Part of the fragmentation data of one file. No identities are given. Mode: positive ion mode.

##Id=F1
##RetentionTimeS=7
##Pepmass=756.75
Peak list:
572.4969 (5)
573.4908 (12)
696.4623 (46)
697.3961 (100)
698.4073 (4)

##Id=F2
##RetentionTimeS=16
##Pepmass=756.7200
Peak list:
572.4620 (5)
573.4490 (13)
695.4421 (4)
696.4173 (48)
697.3978 (100)

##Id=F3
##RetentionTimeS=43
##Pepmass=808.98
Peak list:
624.5073 (4)
625.4973 (16)
748.4656 (39)
749.4290 (100)
750.4351 (15)
764.3979 (9)

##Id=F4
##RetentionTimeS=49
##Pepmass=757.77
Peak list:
573.4968 (9)
696.9447 (16)
697.4556 (100)
698.4109 (38)

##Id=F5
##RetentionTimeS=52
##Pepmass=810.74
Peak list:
626.4885 (11)
627.4902 (18)
749.4830 (13)
750.4790 (95)
751.4446 (100)

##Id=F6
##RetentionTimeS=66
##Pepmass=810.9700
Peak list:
626.5600 (10)
627.5280 (11)
749.4286 (7)
750.5001 (100)
751.4747 (70)

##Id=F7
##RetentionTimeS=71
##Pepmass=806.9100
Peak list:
622.5521 (10)
623.6467 (7)
745.5802 (8)
746.4848 (100)
747.4272 (37)
763.4294 (11)

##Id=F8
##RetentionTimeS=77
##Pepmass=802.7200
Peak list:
619.5287 (8)
741.4692 (19)
742.4439 (100)
743.4271 (62)
744.5192 (6)
758.5257 (6)
759.4324 (15)

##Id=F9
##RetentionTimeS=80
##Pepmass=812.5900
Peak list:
528.3421 (9)
628.6143 (8)
751.5430 (27)
752.5024 (100)
753.5130 (21)
754.6283 (6)
769.5109 (10)

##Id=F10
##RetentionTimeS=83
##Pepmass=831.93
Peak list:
613.4720 (6)
647.4742 (12)
648.5485 (5)
649.6004 (5)
672.4821 (4)
688.3633 (5)
756.4471 (14)
757.5152 (4)
770.4691 (4)
771.4177 (100)
772.4219 (42)
773.4197 (24)
787.3971 (6)

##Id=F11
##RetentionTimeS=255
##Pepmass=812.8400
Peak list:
349.2678 (8)
443.3560 (6)
463.2739 (34)
464.3078 (5)
506.3597 (9)
508.4102 (31)
528.2644 (100)
529.3428 (22)
556.3868 (11)
628.6903 (5)
751.4970 (6)
752.4891 (72)
753.5103 (20)
754.6230 (7)
768.6188 (8)
769.5788 (42)
770.5801 (6)

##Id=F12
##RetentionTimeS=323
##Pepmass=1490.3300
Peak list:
697.5422 (25)
728.5464 (23)
754.5726 (69)
755.5317 (23)
756.5771 (100)
757.6443 (23)
782.6257 (28)

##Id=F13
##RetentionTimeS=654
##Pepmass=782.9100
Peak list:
599.4591 (15)
722.4910 (18)
723.4567 (100)
724.4255 (15)

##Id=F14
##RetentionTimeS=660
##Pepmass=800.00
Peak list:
739.4008 (100)
740.3983 (51)
741.4365 (27)

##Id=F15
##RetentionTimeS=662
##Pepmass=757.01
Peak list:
573.5071 (10)
574.5065 (6)
696.4125 (21)
697.3831 (100)
698.4564 (36)

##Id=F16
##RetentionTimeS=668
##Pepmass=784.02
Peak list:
599.5709 (12)
600.6404 (6)
723.4201 (100)
724.3148 (50)
725.4784 (5)

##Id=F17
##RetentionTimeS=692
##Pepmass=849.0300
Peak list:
760.5931 (5)
788.4600 (47)
789.4790 (100)
790.4921 (33)

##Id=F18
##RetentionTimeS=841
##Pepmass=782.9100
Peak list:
599.5178 (16)
722.5978 (7)
723.4230 (100)
724.4301 (15)

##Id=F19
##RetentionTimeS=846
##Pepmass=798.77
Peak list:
615.3262 (6)
738.9601 (41)
739.5189 (100)
740.3979 (11)

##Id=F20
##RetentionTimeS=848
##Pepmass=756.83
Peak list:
573.4629 (10)
696.4593 (34)
697.4349 (100)
698.4901 (8)

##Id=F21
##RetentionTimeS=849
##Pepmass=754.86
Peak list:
571.4162 (13)
694.3909 (5)
695.3823 (100)
696.4446 (14)

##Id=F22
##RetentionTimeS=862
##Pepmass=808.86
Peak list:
523.3769 (4)
625.5627 (17)
748.4684 (23)
749.4366 (100)
750.4526 (17)
764.4195 (5)
765.4982 (8)

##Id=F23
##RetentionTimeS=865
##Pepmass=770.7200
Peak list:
587.4678 (11)
710.4343 (17)
711.3798 (100)
712.5139 (6)

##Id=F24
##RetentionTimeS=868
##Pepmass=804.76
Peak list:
522.3958 (12)
621.6011 (11)
622.5525 (13)
744.5936 (6)
745.4972 (100)
746.5528 (56)
761.6406 (4)

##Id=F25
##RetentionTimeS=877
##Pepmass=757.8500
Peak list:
573.5876 (6)
574.5738 (10)
575.5038 (6)
697.3733 (74)
698.4283 (100)
699.5186 (43)

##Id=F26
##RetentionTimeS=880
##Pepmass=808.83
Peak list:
625.6170 (17)
748.4673 (21)
749.4326 (100)
750.5204 (13)

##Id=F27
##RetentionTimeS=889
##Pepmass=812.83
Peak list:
349.3147 (9)
443.3393 (9)
463.3612 (29)
464.3343 (6)
508.4286 (23)
528.3301 (88)
529.3189 (24)
556.3940 (10)
628.5938 (5)
629.5988 (9)
751.6186 (9)
752.5167 (100)
753.4453 (92)
754.5547 (90)
755.5565 (31)
769.5732 (36)
770.5487 (16)

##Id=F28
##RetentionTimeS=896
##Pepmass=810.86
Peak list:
627.6060 (13)
750.4219 (51)
751.4280 (100)
752.4894 (8)

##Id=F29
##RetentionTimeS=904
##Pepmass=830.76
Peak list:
544.2172 (4)
545.2986 (7)
546.3610 (7)
647.4897 (16)
648.4977 (4)
754.4854 (10)
755.5379 (4)
756.5276 (41)
770.4980 (24)
771.4901 (100)
772.4741 (62)
773.4709 (5)
787.5149 (6)

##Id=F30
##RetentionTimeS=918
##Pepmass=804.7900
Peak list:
621.5673 (19)
744.4579 (11)
745.3672 (100)
761.4936 (4)

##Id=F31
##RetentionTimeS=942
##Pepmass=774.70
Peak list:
713.5302 (12)
714.4550 (100)
715.4047 (12)

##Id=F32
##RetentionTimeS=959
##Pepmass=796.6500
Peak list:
735.4885 (8)
736.3973 (88)
737.3667 (100)
738.4588 (9)
752.5605 (9)
753.5677 (13)

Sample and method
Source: Mus musculus
Mass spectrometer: LTQ FT
Preparation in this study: Nanospray desorption electrospray ionization (nanoDESI) sampling of tissue sections; LTQ FT, data-dependent and targeted MS2 in ion trap (IT) or FT.
Run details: method: nanoDESI, data-dependent MS2 m/z 500-2000
Data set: mouse embryo nanoDESI PNAS2013 -- raw Thermo files
